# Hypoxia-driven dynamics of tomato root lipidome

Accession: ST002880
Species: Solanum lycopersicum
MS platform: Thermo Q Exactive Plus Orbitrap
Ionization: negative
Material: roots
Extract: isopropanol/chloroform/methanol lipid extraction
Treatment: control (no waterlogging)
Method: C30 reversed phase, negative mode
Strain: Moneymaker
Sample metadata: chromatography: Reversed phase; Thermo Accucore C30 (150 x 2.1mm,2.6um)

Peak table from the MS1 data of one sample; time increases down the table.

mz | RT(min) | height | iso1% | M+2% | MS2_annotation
220.146 | 1.18 | 1.4e6 | - | - |
251.165 | 1.18 | 1.4e6 | - | - |
371.180 | 1.18 | 1.3e6 | - | - |
681.298 | 1.18 | 1.3e6 | 34 | - |
393.085 | 1.18 | 1.2e6 | - | - |
559.285 | 1.18 | 1.2e6 | 39 | - |
223.170 | 1.18 | 1.0e6 | - | - |
265.148 | 1.20 | 7.1e7 | 12 | - |
296.032 | 1.20 | 4.0e7 | 16 | 10 |
116.906 | 1.20 | 1.9e7 | - | - |
118.903 | 1.20 | 1.9e7 | 1 | 34 |
239.129 | 1.20 | 8.3e6 | 12 | - | C13H19O4-
297.153 | 1.20 | 7.9e6 | 14 | - |
341.233 | 1.20 | 5.7e6 | 19 | - |
277.184 | 1.20 | 3.9e6 | 18 | - |
367.192 | 1.20 | 3.7e6 | 23 | - |
384.276 | 1.20 | 2.0e6 | 27 | - |
329.161 | 1.20 | 1.5e6 | - | - |
293.087 | 1.20 | 1.4e6 | - | - |
481.253 | 1.20 | 1.2e6 | 30 | - |
334.058 | 1.20 | 1.2e6 | 14 | - |
455.238 | 1.20 | 9.6e5 | - | - |
397.196 | 1.23 | 4.1e7 | 24 | 3 |
179.107 | 1.23 | 3.5e7 | 12 | - |
275.123 | 1.23 | 4.5e6 | 20 | - |
399.175 | 1.23 | 3.2e6 | 23 | - |
225.113 | 1.23 | 1.9e6 | - | - |
443.201 | 1.23 | 1.8e6 | 26 | - |
306.071 | 1.23 | 1.7e6 | - | - |
691.379 | 1.23 | 1.3e6 | 37 | - |
381.225 | 1.23 | 1.2e6 | - | - |
314.973 | 1.23 | 8.9e5 | - | - |
485.248 | 1.26 | 2.5e6 | 29 | - |
557.178 | 1.26 | 1.6e6 | 48 | 14 |
511.188 | 1.26 | 1.1e6 | - | - |
359.144 | 1.28 | 1.0e6 | 17 | - |
440.193 | 1.34 | 9.0e6 | 23 | 4 | C21H30NO9-
394.187 | 1.34 | 5.6e6 | 21 | 2 |
508.180 | 1.34 | 4.6e6 | 25 | - |
554.170 | 1.34 | 1.8e6 | 34 | - |
334.166 | 1.34 | 1.1e6 | 17 | - |
293.213 | 1.39 | 1.5e6 | 31 | - |
311.169 | 1.42 | 5.0e6 | 19 | 2 |
309.174 | 1.42 | 4.3e6 | 13 | - |
289.138 | 1.44 | 2.4e6 | - | - |
113.925 | 1.44 | 1.3e6 | - | - |
149.936 | 1.44 | 1.2e6 | - | - |
328.004 | 1.47 | 1.2e7 | 14 | 12 |
359.208 | 1.47 | 1.3e6 | 22 | - |
325.059 | 1.55 | 1.6e7 | 16 | 9 |
468.146 | 1.57 | 9.2e5 | 29 | - |
323.223 | 1.60 | 9.8e6 | - | - |
353.201 | 1.60 | 2.5e6 | 19 | 4 |
317.133 | 1.73 | 3.1e7 | 17 | 4 |
397.227 | 1.73 | 1.3e6 | 22 | - |
383.223 | 1.73 | 1.2e6 | - | - |
431.126 | 1.73 | 1.1e6 | - | - |
158.974 | 1.76 | 2.1e7 | - | - |
425.227 | 1.76 | 1.2e6 | 24 | - |
233.154 | 1.79 | 2.9e6 | 17 | - |
293.180 | 1.82 | 5.3e6 | 14 | - |
325.184 | 1.84 | 3.3e6 | - | - |
133.922 | 1.92 | 1.1e6 | - | - |
303.154 | 1.95 | 9.9e6 | 19 | 4 |
443.201 | 1.95 | 2.0e6 | 29 | 4 |
295.228 | 2.05 | 6.3e6 | 19 | 2 |
112.984 | 2.08 | 1.4e7 | - | - |
413.191 | 2.08 | 3.1e6 | 25 | - |
564.331 | 2.27 | 2.0e6 | 31 | - | LPC 18:2, C26H50NO7P [M+HCOO]-
113.925 | 2.29 | 1.4e6 | - | - |
476.278 | 2.37 | 2.0e6 | 27 | 6 | LPE 18:2, C23H44NO7P [M-H]-
250.145 | 2.40 | 1.8e6 | 17 | - |
317.169 | 2.45 | 1.1e7 | 19 | 4 |
465.258 | 2.53 | 8.6e6 | 31 | 4 |
113.925 | 2.53 | 1.4e6 | - | - |
625.241 | 2.53 | 9.3e5 | 44 | - |
397.196 | 2.59 | 9.2e5 | 29 | - |
113.925 | 2.69 | 1.4e6 | - | - |
353.212 | 2.72 | 2.7e7 | 26 | 3 |
133.922 | 2.77 | 1.1e6 | - | - |
144.922 | 2.85 | 2.5e7 | - | - |
116.927 | 2.85 | 1.7e7 | - | - |
469.286 | 2.85 | 1.3e7 | 34 | 6 |
100.932 | 2.85 | 9.3e6 | - | - |
331.185 | 2.85 | 8.4e6 | 23 | 5 |
339.200 | 2.85 | 3.1e6 | 19 | 4 |
328.004 | 2.85 | 1.9e6 | 18 | - |
133.922 | 2.85 | 1.5e6 | - | - |
488.194 | 2.85 | 1.1e6 | 26 | 5 |
337.206 | 2.85 | 1.0e6 | 17 | - |
117.918 | 2.91 | 1.1e6 | - | - |
158.974 | 2.93 | 2.4e7 | - | - |
485.281 | 2.93 | 6.9e6 | 37 | 6 |
192.928 | 2.96 | 2.3e6 | 4 | 39 |
501.258 | 2.99 | 4.0e6 | 34 | 5 |
193.926 | 2.99 | 4.0e6 | - | - |
113.925 | 2.99 | 1.9e6 | - | - |
133.922 | 2.99 | 1.4e6 | - | - |
666.229 | 2.99 | 1.3e6 | 40 | 18 |
142.928 | 2.99 | 1.2e6 | - | - |
101.932 | 2.99 | 1.2e6 | 7 | - |
115.919 | 3.01 | 3.7e7 | - | - |
132.922 | 3.01 | 1.2e7 | - | - |
165.978 | 3.04 | 3.9e7 | 8 | 9 |
325.059 | 3.04 | 2.2e7 | 16 | 9 |
540.331 | 3.04 | 3.4e6 | 28 | 5 |
150.001 | 3.04 | 2.9e6 | 9 | 6 |
369.244 | 3.04 | 2.0e6 | 27 | 4 |
440.093 | 3.04 | 9.7e5 | 25 | - |
145.923 | 3.07 | 2.8e6 | 10 | - |
189.920 | 3.07 | 1.6e6 | - | - |
149.936 | 3.07 | 1.3e6 | - | - |
145.930 | 3.07 | 9.4e5 | - | - |
158.974 | 3.20 | 2.3e7 | - | - |
452.278 | 3.20 | 3.3e6 | 23 | 4 | LPE 16:0, C21H44NO7P [M-H]-
112.984 | 3.25 | 1.4e7 | - | - |
113.925 | 3.31 | 1.5e6 | - | - |
158.974 | 3.33 | 2.3e7 | - | - |
112.984 | 3.33 | 1.4e7 | - | - |
573.390 | 3.33 | 3.0e6 | 30 | 7 |
493.290 | 3.33 | 1.1e6 | - | - |
444.125 | 3.33 | 1.0e6 | 30 | - |
133.922 | 3.36 | 1.0e6 | - | - |
401.233 | 3.41 | 3.1e6 | 26 | 5 |
355.228 | 3.41 | 1.4e6 | 24 | - | C23H31O3-
485.338 | 3.47 | 5.2e6 | 24 | 5 |
487.243 | 3.47 | 1.1e6 | - | - |
118.923 | 3.50 | 1.3e6 | - | - |
321.211 | 3.52 | 2.1e6 | 19 | 5 |
219.175 | 3.63 | 5.7e7 | 16 | 1 |
320.079 | 3.63 | 1.7e7 | 16 | 9 |
345.201 | 3.63 | 3.9e6 | 21 | 2 |
265.181 | 3.63 | 1.9e6 | 17 | - | C16H25O3-
488.227 | 3.63 | 1.7e6 | 37 | 4 |
113.925 | 3.63 | 1.4e6 | - | - |
303.899 | 3.66 | 9.0e5 | - | - |
118.923 | 3.74 | 1.4e6 | - | - |
113.925 | 3.79 | 1.4e6 | - | - |
113.925 | 4.03 | 1.4e6 | - | - |
118.923 | 4.03 | 1.1e6 | - | - |
133.922 | 4.03 | 9.6e5 | - | - |
158.974 | 4.13 | 1.8e7 | - | - |
158.974 | 4.35 | 2.3e7 | - | - |
112.984 | 4.35 | 1.3e7 | - | - |
339.233 | 4.40 | 2.0e7 | 25 | 3 |
409.232 | 4.48 | 1.7e7 | 27 | 4 |
455.238 | 4.48 | 2.2e6 | 31 | 4 |
523.225 | 4.48 | 1.5e6 | 28 | - |
569.215 | 4.51 | 1.1e6 | 45 | - |
467.270 | 4.53 | 1.8e6 | 33 | - |
504.204 | 4.56 | 1.6e6 | 34 | 8 |
158.974 | 4.59 | 2.6e7 | - | - |
499.243 | 4.59 | 1.4e6 | 34 | - |
133.922 | 4.59 | 1.0e6 | - | - |
101.932 | 4.59 | 9.4e5 | - | - |
533.321 | 4.61 | 8.0e6 | 37 | 6 |
545.248 | 4.61 | 1.6e6 | 33 | 6 |
327.127 | 4.61 | 1.3e6 | 10 | - |
579.326 | 4.61 | 1.3e6 | 39 | 6 |
693.304 | 4.61 | 1.1e6 | 50 | 21 |
372.125 | 4.64 | 1.6e6 | 25 | 2 |
112.984 | 4.77 | 1.5e7 | - | - |
100.932 | 4.77 | 7.1e6 | - | - |
101.932 | 4.77 | 9.2e5 | - | - |
359.217 | 4.80 | 2.8e6 | 21 | 6 |
149.936 | 4.80 | 1.3e6 | - | - |
158.974 | 4.96 | 2.4e7 | - | - |
398.140 | 5.01 | 1.0e6 | 31 | 4 |
353.143 | 5.01 | 9.4e5 | - | - |
419.302 | 5.09 | 3.9e6 | 24 | - |
200.858 | 5.20 | 1.8e6 | - | - |
100.932 | 5.23 | 8.2e6 | - | - |
116.920 | 5.23 | 4.2e6 | 7 | 30 |
117.935 | 5.23 | 1.6e6 | - | - |
133.922 | 5.23 | 1.2e6 | - | - |
101.932 | 5.23 | 1.1e6 | - | - |
113.925 | 5.25 | 1.7e6 | - | - |
165.978 | 5.36 | 2.3e7 | 7 | 10 |
134.893 | 5.36 | 9.5e5 | - | - |
100.932 | 5.39 | 8.2e6 | - | - |
258.901 | 5.39 | 3.5e6 | - | - |
113.925 | 5.39 | 1.7e6 | - | - |
349.242 | 5.49 | 1.1e6 | 21 | 6 |
159.975 | 5.52 | 4.0e6 | - | - |
158.974 | 5.55 | 3.6e7 | - | - |
116.927 | 5.55 | 1.4e7 | - | - |
379.158 | 5.55 | 2.5e6 | 24 | 3 |
373.232 | 5.57 | 3.2e6 | - | - |
424.156 | 5.57 | 2.2e6 | 28 | 4 |
112.984 | 5.62 | 1.7e7 | - | - |
113.925 | 5.73 | 1.5e6 | - | - |
158.974 | 5.78 | 2.1e7 | - | - |
100.932 | 5.78 | 6.5e6 | - | - |
118.923 | 5.78 | 1.2e6 | - | - |
490.188 | 5.81 | 2.1e6 | 35 | - |
100.932 | 6.05 | 6.5e6 | - | - |
113.925 | 6.05 | 1.4e6 | - | - |
118.923 | 6.05 | 1.1e6 | - | - |
113.925 | 6.29 | 1.3e6 | - | - |
158.974 | 6.32 | 1.8e7 | - | - |
112.984 | 6.34 | 1.6e7 | - | - |
459.291 | 6.34 | 1.5e6 | 34 | 5 |
118.923 | 6.34 | 1.1e6 | - | - |
113.925 | 6.42 | 1.4e6 | - | - |
501.314 | 6.71 | 9.7e5 | 33 | 8 |
355.158 | 6.79 | 4.8e6 | 19 | 2 |
400.156 | 6.79 | 3.0e6 | 27 | 4 |
101.932 | 6.79 | 9.1e5 | - | - |
100.932 | 6.82 | 7.6e6 | - | - |
113.925 | 6.82 | 1.5e6 | - | - |
160.973 | 6.82 | 1.2e6 | 4 | - |
387.248 | 6.85 | 6.2e6 | 25 | 4 |
118.923 | 6.95 | 9.3e5 | - | - |
100.932 | 7.09 | 7.2e6 | - | - |
381.174 | 7.09 | 2.3e6 | 21 | 3 |
426.172 | 7.09 | 2.0e6 | 32 | 5 |
601.384 | 7.11 | 8.0e6 | 43 | 8 |
647.389 | 7.11 | 1.6e6 | 40 | 12 |
761.367 | 7.11 | 1.1e6 | 52 | 18 |
118.923 | 7.17 | 1.1e6 | - | - |
447.333 | 7.22 | 6.7e6 | 28 | 5 |
515.320 | 7.22 | 1.0e6 | 31 | - |
116.927 | 7.25 | 1.5e7 | - | - |
133.922 | 7.25 | 1.1e6 | - | - |
112.984 | 7.38 | 1.9e7 | - | - |
116.927 | 7.54 | 1.5e7 | - | - |
465.304 | 7.56 | 9.6e5 | 29 | - |
113.925 | 7.59 | 1.6e6 | - | - |
117.935 | 7.62 | 1.8e6 | - | - |
118.923 | 7.62 | 1.1e6 | - | - |
117.918 | 7.62 | 9.5e5 | - | - |
133.922 | 7.67 | 1.2e6 | - | - |
491.320 | 7.67 | 1.1e6 | 38 | - |
477.295 | 7.70 | 2.7e7 | 34 | 4 |
100.932 | 7.70 | 7.8e6 | - | - |
523.300 | 7.70 | 3.4e6 | 36 | 2 |
637.278 | 7.70 | 1.5e6 | 42 | 11 |
591.288 | 7.70 | 1.3e6 | 37 | 8 |
547.343 | 7.70 | 1.3e6 | 34 | 8 |
163.032 | 7.70 | 1.0e6 | 9 | 4 |
113.925 | 7.86 | 1.4e6 | - | - |
487.300 | 7.86 | 1.4e6 | 36 | - |
118.923 | 7.86 | 1.0e6 | - | - |
401.263 | 7.88 | 4.2e6 | 25 | 4 |
149.936 | 8.07 | 1.0e6 | - | - |
133.922 | 8.39 | 1.0e6 | - | - |
493.336 | 8.84 | 2.3e6 | 29 | 4 |
101.933 | 8.84 | 9.0e5 | - | - |
100.932 | 8.87 | 7.9e6 | - | - |
415.279 | 8.87 | 3.5e6 | 27 | 5 |
428.187 | 8.87 | 1.8e6 | - | - |
112.984 | 8.89 | 2.2e7 | - | - |
116.927 | 8.89 | 1.7e7 | - | - |
117.935 | 8.89 | 2.0e6 | - | - |
134.893 | 8.89 | 9.9e5 | - | - |
100.932 | 8.95 | 8.3e6 | - | - |
113.925 | 8.95 | 1.6e6 | - | - |
133.922 | 8.95 | 1.2e6 | - | - |
101.932 | 8.95 | 1.1e6 | - | - |
158.974 | 8.97 | 4.3e7 | 3 | 3 |
115.919 | 8.97 | 3.2e7 | 0 | 6 |
159.975 | 8.97 | 4.8e6 | 10 | - |
383.190 | 8.97 | 3.5e6 | 24 | 3 |
156.980 | 8.97 | 2.2e6 | - | - |
149.936 | 8.97 | 9.5e5 | - | - |
283.264 | 8.97 | 9.0e5 | 20 | - |
113.925 | 9.08 | 1.3e6 | - | - |
100.932 | 9.32 | 7.2e6 | - | - |
113.925 | 9.32 | 1.4e6 | - | - |
669.446 | 9.35 | 4.1e6 | 49 | 12 |
715.452 | 9.35 | 1.2e6 | 50 | 17 |
133.922 | 9.37 | 1.0e6 | - | - |
736.493 | 9.43 | 1.5e6 | 44 | 13 | C41H72NO8P [M-H]-
113.925 | 9.43 | 1.4e6 | - | - |
536.372 | 9.43 | 1.2e6 | 30 | 6 |
789.480 | 9.45 | 2.8e6 | 54 | 15 |
409.311 | 9.51 | 5.6e6 | 30 | 5 |
112.984 | 9.61 | 2.0e7 | - | - |
515.331 | 9.69 | 1.4e6 | 30 | 6 |
113.925 | 9.75 | 1.4e6 | - | - |
133.922 | 9.77 | 1.1e6 | - | - |
429.294 | 9.83 | 1.5e7 | 28 | 4 |
475.300 | 9.83 | 1.9e6 | 29 | - |
589.278 | 9.83 | 1.3e6 | 44 | 10 |
543.288 | 9.83 | 1.1e6 | 34 | - |
117.935 | 9.85 | 1.8e6 | - | - |
113.925 | 9.96 | 1.4e6 | - | - |
791.496 | 9.98 | 1.9e6 | 44 | 14 |
803.197 | 9.98 | 1.1e6 | 76 | 55 |
133.922 | 9.98 | 1.0e6 | - | - |
569.378 | 10.17 | 1.2e6 | 33 | 6 |
822.530 | 10.23 | 8.4e6 | 49 | 15 | PC 36:6, C44H76NO8P [M+HCOO]-
855.503 | 10.31 | 1.4e6 | 52 | 14 | PI 36:5, C45H77O13P [M-H]-
981.580 | 10.33 | 3.4e6 | 60 | 21 |
738.509 | 10.39 | 2.8e6 | 52 | 12 |
545.357 | 10.52 | 3.3e7 | 39 | 5 |
591.363 | 10.52 | 7.5e6 | 39 | 8 |
659.350 | 10.55 | 1.9e6 | 40 | 10 |
705.340 | 10.55 | 1.7e6 | 56 | 20 |
113.925 | 10.55 | 1.2e6 | - | - |
734.477 | 10.63 | 8.3e6 | 44 | 11 | C41H70NO8P [M-H]-
355.322 | 10.65 | 9.2e5 | 25 | - |
113.925 | 10.76 | 1.2e6 | - | - |
133.922 | 10.76 | 9.9e5 | 11 | - |
149.936 | 10.76 | 9.5e5 | - | - |
767.487 | 10.76 | 9.1e5 | 45 | 10 |
764.488 | 10.79 | 1.7e6 | 48 | 13 |
258.901 | 10.81 | 1.7e6 | - | - |
200.858 | 10.81 | 9.2e5 | - | - |
212.910 | 10.84 | 1.4e6 | - | - |
439.052 | 10.84 | 1.1e6 | - | - |
798.530 | 10.89 | 1.0e6 | 43 | 15 |
113.925 | 11.05 | 1.2e6 | - | - |
133.922 | 11.05 | 9.5e5 | - | - |
158.974 | 11.08 | 2.3e7 | - | - |
112.984 | 11.08 | 2.2e7 | - | - |
100.932 | 11.08 | 6.4e6 | - | - |
118.923 | 11.08 | 8.9e5 | - | - |
113.925 | 11.13 | 1.1e6 | - | - |
786.530 | 11.34 | 1.0e6 | 45 | 13 |
824.545 | 11.38 | 2.2e7 | 49 | 14 | PC 36:5, C44H78NO8P [M+HCOO]-
831.503 | 11.42 | 5.5e6 | 46 | 14 | PI 34:3, C43H77O13P [M-H]-
877.216 | 11.42 | 2.1e6 | 80 | 72 |
857.519 | 11.42 | 1.3e6 | 51 | 15 |
819.527 | 11.45 | 8.2e6 | 50 | 15 |
113.925 | 11.53 | 9.4e5 | - | - |
808.514 | 11.56 | 1.0e6 | 55 | 13 |
258.901 | 11.58 | 1.1e6 | - | - |
737.509 | 11.61 | 4.0e6 | 52 | 15 |
783.515 | 11.61 | 1.4e6 | 56 | 18 |
569.378 | 11.64 | 1.0e6 | 36 | - |
543.363 | 11.66 | 2.3e6 | 34 | 4 |
736.493 | 11.83 | 2.5e7 | 44 | 11 | PE 36:5, C41H72NO8P [M-H]-
743.487 | 11.91 | 4.3e6 | 44 | 11 | PG 34:3, C40H73O10P [M-H]-
457.326 | 11.93 | 5.7e6 | 33 | 4 |
766.503 | 11.93 | 1.7e6 | 44 | 13 |
845.519 | 12.09 | 2.5e6 | 47 | 12 | PI 35:3, C44H79O13P [M-H]-
758.543 | 12.12 | 1.9e7 | 45 | 12 | C41H76NO11-
872.520 | 12.12 | 2.1e6 | 56 | 22 |
156.980 | 12.12 | 1.3e6 | - | - |
712.535 | 12.12 | 1.2e6 | 43 | 14 |
158.974 | 12.15 | 2.7e7 | 3 | 3 |
326.063 | 12.15 | 1.3e6 | 9 | 11 |
339.233 | 12.15 | 9.8e5 | 31 | - |
100.932 | 12.17 | 5.7e6 | - | - |
159.975 | 12.17 | 3.1e6 | - | - |
113.925 | 12.20 | 1.2e6 | - | - |
132.922 | 12.23 | 7.9e6 | - | - |
145.923 | 12.23 | 1.6e6 | - | - |
117.927 | 12.23 | 1.6e6 | - | - |
115.919 | 12.31 | 2.4e7 | 0 | - |
116.927 | 12.31 | 1.4e7 | 0 | 6 |
100.932 | 12.31 | 6.2e6 | - | - |
116.920 | 12.31 | 2.9e6 | - | - |
258.901 | 12.31 | 2.0e6 | - | - |
212.910 | 12.31 | 1.4e6 | - | - |
133.922 | 12.31 | 9.3e5 | - | - |
144.922 | 12.33 | 1.4e7 | 1 | 1 |
117.935 | 12.33 | 1.6e6 | - | - |
200.858 | 12.33 | 1.0e6 | - | - |
686.477 | 12.39 | 9.5e5 | 47 | 13 |
465.374 | 12.50 | 9.5e5 | 39 | 7 |
788.545 | 12.61 | 1.8e6 | 47 | - | PC 33:2, C41H78NO8P [M+HCOO]-
757.503 | 12.61 | 1.0e6 | 47 | 13 | PG 35:3, C41H75O10P [M-H]-
100.932 | 12.61 | 1.1e6 | - | - |
826.561 | 12.63 | 2.4e7 | 50 | 14 |
833.519 | 12.65 | 9.5e6 | 46 | 13 | PI 34:2, C43H79O13P [M-H]-
800.545 | 12.66 | 7.8e6 | 48 | 13 | PC 34:3, C42H78NO8P [M+HCOO]-
821.543 | 12.72 | 1.6e6 | 49 | 17 |
810.530 | 12.77 | 1.0e6 | 48 | 13 |
772.559 | 12.85 | 2.7e6 | 47 | 14 | C42H78NO11-
325.059 | 12.93 | 9.0e6 | 17 | 10 |
383.353 | 12.93 | 9.8e5 | 25 | 5 |
258.901 | 12.96 | 9.9e5 | - | - |
134.893 | 12.96 | 9.0e5 | - | - |
134.893 | 13.02 | 1.4e6 | - | - |
951.235 | 13.02 | 1.3e6 | 94 | 78 |
745.503 | 13.17 | 7.1e6 | 45 | 12 | PG 34:2, C40H75O10P [M-H]-
700.493 | 13.17 | 1.3e6 | 46 | 11 | PE 33:2, C38H72NO8P [M-H]-
738.509 | 13.19 | 2.6e7 | 44 | 12 | PE 36:4, C41H74NO8P [M-H]-
742.503 | 13.19 | 1.8e6 | 44 | 12 |
712.493 | 13.20 | 1.3e7 | 42 | 10 | PE 34:3, C39H72NO8P [M-H]-
782.638 | 13.26 | 1.0e6 | 53 | 15 |
840.577 | 13.34 | 2.1e6 | 49 | 13 |
847.535 | 13.36 | 4.7e6 | 48 | 14 | PI 35:2, C44H81O13P [M-H]-
814.561 | 13.42 | 4.9e6 | 48 | 15 | PC 35:3, C43H80NO8P [M+HCOO]-
700.493 | 13.47 | 1.5e6 | 42 | 12 | PE 33:2, C38H72NO8P [M-H]-
740.547 | 13.61 | 3.2e6 | 40 | 10 |
158.975 | 13.66 | 2.1e7 | 3 | 1 |
159.975 | 13.66 | 2.4e6 | 9 | 2 |
156.980 | 13.66 | 1.0e6 | 4 | 14 |
112.984 | 13.68 | 2.3e7 | 2 | 1 |
115.919 | 13.68 | 2.0e7 | 1 | 7 |
116.927 | 13.68 | 1.2e7 | - | - |
144.922 | 13.68 | 1.1e7 | 1 | 1 |
132.922 | 13.68 | 7.0e6 | - | - |
116.920 | 13.68 | 2.3e6 | 7 | 14 |
117.935 | 13.68 | 1.5e6 | - | - |
145.923 | 13.68 | 1.3e6 | 10 | 18 |
113.925 | 13.68 | 1.0e6 | - | - |
